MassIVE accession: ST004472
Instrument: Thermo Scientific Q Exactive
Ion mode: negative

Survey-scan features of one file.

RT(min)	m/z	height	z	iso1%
14.92	240.992	7.8e4	-	-
14.92	156.028	7.7e4	-	-
14.92	130.060	7.2e4	-	-
14.92	127.040	5.5e4	-	-
14.95	201.020	3.9e5	-	-
14.95	590.967	2.8e5	-	-
14.95	516.951	2.7e5	-	-
14.95	672.970	2.3e5	-	-
14.95	225.994	1.7e5	-	-
14.95	606.970	1.6e5	-	-
14.95	432.047	1.3e5	-	-
14.95	82.003	1.2e5	-	-
14.95	117.001	1.1e5	-	-
14.95	99.037	8.9e4	-	-
14.95	446.063	5.4e4	-	-
14.97	118.969	4.2e5	-	-
14.97	587.475	2.2e5	-	-
14.97	100.010	1.9e5	-	-
14.97	884.956	1.8e5	-	-
14.97	267.090	1.1e5	-	-
14.99	721.959	2.2e5	-	-
14.99	331.000	1.5e5	-	-
14.99	763.461	1.3e5	2	102
14.99	676.964	6.0e4	-	-
14.99	389.005	5.8e4	-	-
14.99	98.975	5.7e4	-	-
14.99	681.459	5.6e4	-	-
14.99	553.959	5.3e4	-	-
15.01	669.478	4.1e5	2	43
15.01	504.970	3.2e5	-	-
15.01	740.979	3.1e5	-	-
15.01	731.012	2.8e5	-	-
15.01	647.972	2.6e5	-	-
15.01	471.008	2.5e5	-	-
15.01	754.973	2.4e5	-	-
15.01	639.956	2.0e5	-	-
15.01	845.966	2.0e5	-	-
15.01	576.973	1.9e5	-	-
15.01	203.032	1.8e5	-	-
15.01	546.474	1.5e5	-	-
15.01	364.979	1.5e5	-	-
15.01	938.946	7.4e4	-	-
15.01	340.990	5.7e4	-	-
15.02	659.001	4.3e5	-	-
15.02	470.024	3.8e5	-	-
15.02	710.480	3.2e5	-	-
15.02	822.981	2.7e5	-	-
15.02	565.968	2.4e5	-	-
15.02	554.015	2.4e5	-	-
15.02	802.953	1.8e5	-	-
15.02	927.968	1.8e5	-	-
15.02	425.004	1.6e5	-	-
15.02	636.493	1.4e5	-	-
15.02	507.007	1.4e5	-	-
15.02	374.013	1.4e5	-	-
15.02	82.003	7.1e4	-	-
15.02	636.018	7.0e4	-	-
15.02	304.946	5.8e4	-	-
15.02	387.114	4.2e4	-	-
15.03	512.986	3.3e5	-	-
15.03	885.964	2.3e5	2	57
15.03	688.973	2.3e5	-	-
15.03	729.974	2.1e5	-	-
15.03	836.976	1.7e5	-	-
15.03	942.998	1.2e5	-	-
15.03	146.025	1.1e5	-	-
15.03	511.017	9.2e4	-	-
15.04	344.810	1.7e5	-	-
15.04	140.798	1.7e5	-	-
15.04	212.090	1.4e5	-	-
15.04	209.999	5.8e4	-	-
15.04	223.068	4.6e4	-	-
15.05	141.041	3.4e5	-	-
15.05	595.491	1.6e5	2	85
15.05	116.934	1.3e5	-	-
15.06	635.991	2.9e5	-	-
15.06	604.515	2.0e5	-	-
15.06	662.009	1.9e5	-	-
15.06	710.981	1.9e5	-	-
15.06	918.978	1.9e5	-	-
15.06	345.220	1.8e5	-	-
15.06	813.014	1.8e5	-	-
15.06	305.083	1.4e5	-	-
15.06	263.149	1.2e5	-	-
15.06	586.999	6.9e4	-	-
15.06	592.976	6.0e4	-	-
15.07	803.961	2.6e5	-	-
15.07	224.999	1.8e5	-	-
15.07	263.148	1.3e5	-	-
15.07	141.059	1.2e5	-	-
15.07	135.045	9.4e4	-	-
15.07	125.993	6.0e4	-	-
15.07	427.300	5.4e4	-	-
15.07	318.068	5.1e4	-	-
15.08	128.004	3.3e5	-	-
15.08	141.195	2.3e5	-	-
15.08	118.041	1.6e5	-	-
15.09	140.986	2.8e5	-	-
15.09	280.978	2.4e5	-	-
15.09	412.992	1.7e5	-	-
15.09	140.008	1.6e5	-	-
15.09	140.837	1.5e5	-	-
15.09	426.737	5.3e4	-	-
15.09	72.009	4.8e4	-	-
15.10	628.477	1.7e5	-	-
15.10	469.707	4.6e4	-	-
15.11	140.985	3.0e5	-	-
15.11	755.994	1.5e5	-	-
15.11	966.956	6.4e4	-	-
15.11	262.878	5.9e4	-	-
15.11	97.026	5.9e4	-	-
15.11	129.092	5.0e4	-	-
15.12	604.515	2.3e5	-	-
15.12	141.048	2.1e5	-	-
15.13	669.478	3.6e5	-	-
15.13	676.993	1.9e5	-	-
15.13	141.052	1.6e5	-	-
15.13	804.464	1.5e5	-	-
15.13	198.074	6.6e4	-	-
15.14	792.983	1.9e5	-	-
15.14	140.981	1.7e5	-	-
15.14	140.970	1.3e5	-	-
15.15	904.984	2.6e5	-	-
15.15	554.490	1.8e5	-	-
15.15	97.026	1.3e5	-	-
15.15	122.033	6.9e4	-	-
15.15	826.015	2.1e5	-	-
15.15	82.003	1.6e5	-	-
15.15	223.916	1.2e5	-	-
15.15	863.507	6.5e4	-	-
15.16	944.507	4.0e5	-	-
15.16	955.987	3.7e5	-	-
15.16	563.013	3.5e5	-	-
15.16	744.513	2.2e5	-	-
15.16	915.486	2.1e5	-	-
15.16	511.026	1.8e5	-	-
15.16	344.812	1.5e5	-	-
15.16	608.989	7.5e4	-	-
15.16	687.521	6.2e4	-	-
15.16	401.042	5.7e4	-	-
15.16	305.100	5.6e4	-	-
15.17	616.997	2.8e5	-	-
15.17	86.025	5.6e4	-	-
15.18	456.017	7.5e4	-	-
15.19	863.006	2.0e5	-	-
15.19	538.020	6.1e4	-	-
15.19	212.090	5.4e4	-	-
15.20	751.481	3.3e5	-	-
15.20	908.517	7.4e4	-	-
15.20	688.972	6.7e4	-	-
15.20	658.499	6.5e4	-	-
15.20	511.017	5.9e4	-	-
15.21	699.001	3.2e5	-	-
15.21	718.046	1.9e5	-	-
15.21	919.999	1.5e5	-	-
15.21	239.017	1.4e5	-	-
15.21	568.009	7.2e4	-	-
15.22	728.021	4.3e5	-	-
15.22	892.026	3.0e5	-	-
15.22	996.987	2.3e5	-	-
15.22	785.515	1.9e5	-	-
15.22	74.024	1.7e5	-	-
15.22	183.013	8.2e4	-	-
15.22	97.026	8.2e4	-	-
15.22	116.934	4.5e4	-	-
15.23	545.972	2.8e5	-	-
15.23	810.525	1.8e5	-	-
15.23	87.045	8.6e4	-	-
15.24	669.478	3.1e5	-	-
15.24	945.007	3.0e5	-	-
15.24	628.477	2.6e5	-	-
15.24	157.011	2.6e5	-	-
15.24	140.986	2.3e5	-	-
15.24	105.038	2.2e5	-	-
15.24	493.492	1.9e5	-	-
15.24	662.999	1.7e5	-	-
15.24	223.058	7.7e4	-	-
15.24	690.993	7.3e4	-	-
15.24	387.112	6.9e4	-	-
15.24	319.038	6.3e4	-	-
15.25	141.058	9.7e4	-	-
15.26	769.525	2.6e5	-	-
15.26	974.029	2.2e5	-	-
15.26	967.966	2.1e5	-	-
15.26	933.529	8.1e4	-	-
15.27	741.004	4.3e5	-	-
15.27	576.998	3.1e5	-	-
15.27	429.023	2.8e5	-	-
15.27	494.994	2.4e5	-	-
15.27	212.090	1.4e5	-	-
15.28	537.016	4.1e5	-	-
15.28	347.019	3.7e5	-	-
15.28	897.496	3.4e5	-	-
15.28	837.996	2.5e5	-	-
15.28	751.982	2.1e5	-	-
15.28	197.048	2.0e5	-	-
15.28	304.962	1.9e5	-	-
15.28	305.100	6.3e4	-	-
15.29	914.985	4.6e5	2	58
15.29	717.018	2.3e5	-	-
